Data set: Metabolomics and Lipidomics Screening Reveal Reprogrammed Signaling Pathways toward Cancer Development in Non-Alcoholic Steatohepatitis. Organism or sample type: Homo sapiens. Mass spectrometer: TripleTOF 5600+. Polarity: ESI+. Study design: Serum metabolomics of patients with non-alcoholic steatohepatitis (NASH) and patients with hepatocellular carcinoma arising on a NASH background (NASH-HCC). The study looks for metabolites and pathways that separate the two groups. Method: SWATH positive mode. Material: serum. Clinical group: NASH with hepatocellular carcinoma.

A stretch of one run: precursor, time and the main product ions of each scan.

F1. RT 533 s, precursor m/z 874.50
692.2522   14
850.5244   18
851.5212   18
852.5158   12
853.0195   16
853.2725   19
853.5215   21
853.7829   12
855.5085   13
857.0153   12
857.3303   100
858.3369   52
858.5068   18
859.3331   19
860.4904   14
862.5130   24
863.2032   12
863.5275   29
863.8672   13
864.5231   15
866.5118   13
868.5082   44
869.5076   28
870.5079   18
871.5295   16
872.1972   15
872.5275   22
872.8699   17

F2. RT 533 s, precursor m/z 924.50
900.5540   26
901.5368   36
903.5482   25
904.4757   100
905.2315   22
905.5063   93
906.0614   25
906.5264   36
907.5382   25
908.5469   24
909.2260   25
909.5658   29
909.9011   39
910.2273   40
910.5668   31
912.5471   23
913.5590   40
914.5507   43
914.8937   44
915.2383   49
915.5615   59
915.8923   23
916.5637   26
917.2394   23
919.5594   43
919.8998   22
920.5602   28
921.5083   29

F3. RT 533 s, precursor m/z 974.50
946.5818   17
946.9208   16
947.2679   12
951.2601   11
951.4759   33
951.9271   19
952.2502   41
952.4917   16
952.5794   24
952.9110   16
953.5763   17
955.5673   12
956.5782   14
956.9224   13
957.5489   19
958.5024   13
958.5751   12
959.5701   16
960.2697   12
960.5543   15
961.5795   14
964.4550   58
965.4532   21
966.4581   12
966.5770   14
971.3698   100
972.3748   78

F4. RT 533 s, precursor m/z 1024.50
983.5989   19
989.2742   26
989.6060   28
989.9368   21
996.5937   19
1001.5782   33
1001.9259   23
1002.4175   19
1002.5851   27
1003.6038   20
1008.6051   18
1009.3245   20
1009.5701   23
1010.3260   27
1011.2793   21
1011.5950   29
1012.2905   22
1012.5840   20
1014.0867   20
1014.4809   29
1015.0025   27
1016.6019   28
1017.6160   26
1018.5913   100
1019.5991   62
1020.6179   40
1021.6164   31
1022.2578   26

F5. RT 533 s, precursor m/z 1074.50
1051.5062   17
1052.7682   27
1053.0151   64
1053.2699   84
1053.5145   100
1053.7540   35
1054.0288   20
1054.2783   28
1058.7623   15
1059.0142   18
1059.2534   22
1059.5872   20
1062.6305   77
1063.0182   55
1063.2749   91
1063.5280   73
1063.6445   36
1063.7767   51
1064.0242   56
1064.2651   33
1064.6300   17
1067.5673   56
1068.5830   49
1069.0140   18
1069.2850   17
1069.6199   19
1070.4567   16
1071.4281   15

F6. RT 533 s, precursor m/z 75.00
53.0003   9
55.0514   5
59.0483   100
60.0806   10
61.0361   13
69.0431   16
73.0629   6

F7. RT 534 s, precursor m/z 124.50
55.0548   8
58.0658   72
59.0496   28
59.0721   26
61.0262   6
65.0394   18
68.9805   5
70.0654   12
72.0805   9
73.0656   21
77.0382   12
79.0540   7
83.0537   9
84.9587   4
91.0566   10
93.0551   14
94.0429   5
100.0785   7
109.0904   5
114.0665   10
114.0920   16
115.0520   5
117.0646   7
118.0871   100
119.0909   11
121.0305   13
121.0854   11
122.0951   14

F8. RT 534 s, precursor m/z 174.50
59.0493   40
67.0561   27
69.0698   36
73.0632   37
84.9594   32
91.0552   34
93.0645   26
105.0703   39
107.0499   25
115.0559   25
131.0532   29
133.0667   31
135.0464   91
135.1095   29
141.0750   27
149.0245   77
149.1117   28
150.1198   27
153.0958   25
155.1038   31
157.0853   33
158.0986   29
161.0925   38
162.1138   100
163.0405   45
163.1215   26
165.0839   30
169.0897   31

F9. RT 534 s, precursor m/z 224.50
69.0691   20
77.0362   38
91.0520   41
93.0677   33
95.0845   16
119.0829   25
120.0796   16
121.0278   16
129.0646   29
130.0330   21
133.0671   16
133.0929   19
141.0008   16
145.1016   19
149.0207   100
159.0650   34
165.0525   29
167.0716   23
177.0543   19
179.0700   37
193.0863   20
201.1090   24
205.1583   82
209.1537   23
217.1030   42
219.1694   16
220.1820   25
222.1094   17

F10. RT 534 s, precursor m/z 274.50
85.0278   6
121.0273   5
149.0225   100
150.0250   10
205.0843   6
260.1850   18

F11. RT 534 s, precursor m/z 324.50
73.0269   21
89.0579   56
112.8946   18
114.8910   21
131.0791   16
133.0838   100
153.0900   28
155.0995   30
177.1108   51
187.0982   20
191.0503   15
221.1356   23
226.0781   19
228.0901   17
241.0940   39
244.1120   29
256.0971   25
268.1039   14
273.1279   27
283.1123   18
287.2312   16
291.1024   19
301.1212   66
305.1520   41
315.1432   24
316.1376   22
317.1179   23
318.1991   51

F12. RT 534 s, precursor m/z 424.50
89.0595   61
133.0853   100
145.0598   42
149.0242   19
155.0696   19
177.1101   53
221.0787   20
239.1495   22
295.1001   27
327.2019   20
371.2224   20
375.2108   19
393.2058   22
399.2578   36
400.2525   21
401.1947   50
403.2102   29
404.2320   37
405.2282   25
407.1773   27
409.1790   31
412.7455   38
413.2408   41
414.2418   32
415.2543   43
417.1280   21
419.2126   24
421.2475   50

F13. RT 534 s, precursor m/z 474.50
89.0597   64
133.0866   88
147.0639   33
177.1120   42
207.0312   29
221.0860   53
287.1484   29
306.1179   23
331.1788   24
341.0167   91
343.0188   34
369.1243   25
429.0849   67
430.0918   26
431.0862   30
443.2820   70
445.1208   100
446.1189   40
447.1237   36
453.2117   49
454.2126   24
457.2632   37
459.2824   53
460.2869   26
461.3036   32
463.1573   23
465.2665   32
465.7766   27

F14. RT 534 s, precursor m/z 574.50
89.0596   29
133.0861   59
177.1122   23
542.2819   41
542.7888   20
543.3026   25
545.3200   38
545.8214   21
547.3378   28
550.8060   20
551.2936   20
552.3159   17
553.2459   24
553.8346   55
554.3331   36
557.3390   15
560.3245   22
561.2677   23
561.3318   24
562.3433   52
562.8565   20
563.3471   22
564.3619   100
565.3638   21
567.3480   21
569.2969   29
570.3459   16
572.3659   20

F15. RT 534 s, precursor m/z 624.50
133.0858   26
177.1122   16
281.0558   10
355.0700   36
356.0685   11
587.3339   20
591.3580   42
592.3608   12
604.0450   11
604.3587   57
605.3531   22
606.3359   40
606.8286   17
608.3870   100
609.3842   27
610.1830   61
610.3724   14
611.1906   25
611.3021   19
612.1776   29
612.2995   11
612.3911   12
613.1744   19
613.3406   32
614.3680   19
617.3245   13
617.8444   15
620.3657   16

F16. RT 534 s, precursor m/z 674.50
89.0604   15
120.0810   52
133.0863   41
177.1128   26
253.1205   48
254.1216   10
382.1743   11
497.1960   14
610.7510   19
611.2484   34
635.3893   35
636.3864   15
652.4151   100
653.4174   40
654.2700   14
654.4159   15
655.2693   11
657.3571   23
663.2711   77
663.7740   64
664.2714   28
669.3116   23
670.3246   9
671.3259   9

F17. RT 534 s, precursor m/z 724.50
133.0857   7
177.1122   6
701.3948   13
702.3958   6
713.3392   11
717.3674   100
718.3719   36
719.3842   25
720.3976   9

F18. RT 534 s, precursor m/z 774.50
757.3645   20
758.3675   8
759.3685   4
761.3931   100
762.3975   37
763.4080   25
764.4139   8
765.4297   4

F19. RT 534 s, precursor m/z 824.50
797.9943   4
801.3907   100
802.3934   40
803.3922   22
804.3871   6
804.4858   4
807.4790   6
808.4872   6
824.4884   12

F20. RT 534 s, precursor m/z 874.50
692.2465   20
850.0288   13
850.5240   16
852.7798   17
853.0304   18
853.2699   20
853.5286   24
855.2474   16
855.5132   14
856.5131   21
857.0298   17
857.3404   100
858.3334   61
858.5206   14
862.5258   15
863.5296   29
864.5283   14
866.5203   14
867.5183   13
868.5087   44
869.5132   30
870.5177   22
871.0272   15
871.8672   13
872.2133   14
872.5359   33
872.8861   16
874.5087   22

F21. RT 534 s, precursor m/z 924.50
900.2222   21
900.5511   38
900.8713   28
903.5341   26
904.4704   100
905.4600   34
905.5405   38
906.5137   34
907.4832   22
908.5297   24
909.5570   41
909.8998   23
910.2106   37
910.5438   41
912.5519   32
913.5454   22
913.8892   21
914.5472   29
914.8939   59
915.2200   54
915.5550   45
915.8936   31
916.5320   27
918.5510   22
919.5590   32
920.2364   27
920.5527   31
922.5203   28

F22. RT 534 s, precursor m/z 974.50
943.5641   13
946.5833   19
946.9181   13
947.2526   13
947.5853   14
951.2507   13
951.4766   39
951.9233   18
952.2449   29
952.5795   45
952.9171   17
953.5717   14
956.2439   14
956.5916   20
957.5726   22
958.5535   15
959.5587   19
960.5786   18
960.9164   15
961.5733   20
961.9161   14
962.5771   13
964.4412   35
965.4456   21
966.5231   14
970.2381   14
971.3791   100
972.3698   76

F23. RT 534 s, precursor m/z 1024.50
989.2681   24
989.6035   22
993.9418   21
1001.5770   42
1002.2539   23
1002.5682   44
1003.2666   22
1003.5774   37
1005.5760   21
1006.5658   31
1007.6094   27
1008.9387   23
1009.3141   36
1010.3062   30
1011.5988   28
1012.2772   28
1012.5870   33
1014.4950   21
1016.2534   27
1016.5760   29
1017.5825   28
1018.5907   100
1019.6054   59
1020.6047   48
1020.9641   21
1021.6133   26
1021.9242   27
1022.5975   25

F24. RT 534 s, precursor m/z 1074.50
1045.6055   18
1052.7700   33
1053.0167   55
1053.2753   86
1053.5209   66
1053.6125   20
1053.7672   34
1054.0232   37
1054.2765   26
1054.6190   17
1057.6500   18
1058.7728   17
1062.6237   100
1063.0154   55
1063.2745   90
1063.5309   70
1063.6288   36
1063.7748   67
1064.0151   40
1064.2893   29
1064.6372   24
1064.9667   22
1067.5852   80
1067.9968   18
1068.5786   61
1069.5801   36
1070.4542   20
1070.6206   29

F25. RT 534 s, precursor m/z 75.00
51.0236   5
53.0022   16
53.0399   6
59.0499   100
60.0486   12
60.0795   7
61.0387   13
69.0449   20
70.0660   6
73.0675   5

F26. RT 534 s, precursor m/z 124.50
55.0550   6
58.0658   66
59.0479   21
59.0730   13
60.0470   4
65.0386   13
70.0655   7
72.0817   12
73.0656   13
77.0400   11
78.0315   6
79.0552   6
80.0538   4
81.0718   8
83.0580   5
91.0544   8
95.0866   6
101.0803   4
104.1074   5
105.0722   4
109.0682   6
114.0684   4
114.0915   10
118.0863   100
119.0892   8
121.0308   11
121.0867   7
122.0945   5

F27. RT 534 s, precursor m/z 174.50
77.0352   23
79.0508   27
84.9587   33
91.0517   45
93.0663   31
105.0670   27
107.0480   42
116.0675   28
117.0613   45
119.0490   25
133.0665   37
135.0407   90
141.0621   38
143.0800   33
149.0257   89
149.1163   32
152.0641   23
152.1456   41
156.0804   29
157.0706   36
158.0943   33
161.1025   27
162.0545   28
162.1120   100
163.0385   38
163.1185   59
166.0780   26
170.0958   29

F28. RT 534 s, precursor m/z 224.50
77.0368   18
79.0537   15
91.0523   23
93.0671   19
117.0670   21
119.0459   26
120.0777   16
121.0629   17
129.0659   23
130.0294   20
131.0840   19
141.0017   26
147.0746   15
149.0217   69
155.0689   15
159.0619   31
165.0547   49
173.0813   20
177.0538   18
179.0703   21
188.0700   15
193.0828   23
201.0433   19
205.1556   100
206.1593   19
217.1031   18
220.1806   29
222.1169   21

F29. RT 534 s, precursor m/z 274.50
85.0270   6
104.9985   4
121.0256   5
149.0210   100
150.0247   11
205.0843   7
260.1819   14

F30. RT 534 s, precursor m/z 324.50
89.0596   100
112.8954   22
117.0707   21
133.0859   98
155.0981   25
177.1135   56
199.1698   22
213.1195   21
221.1401   22
241.0971   40
242.1047   26
256.0978   27
265.1753   34
269.1443   36
283.1080   28
295.1494   22
301.1272   52
302.1349   24
303.1854   30
304.2121   31
305.2167   21
309.1904   21
311.1754   22
315.2253   20
317.1230   43
318.1943   65
319.1337   36
321.1274   22
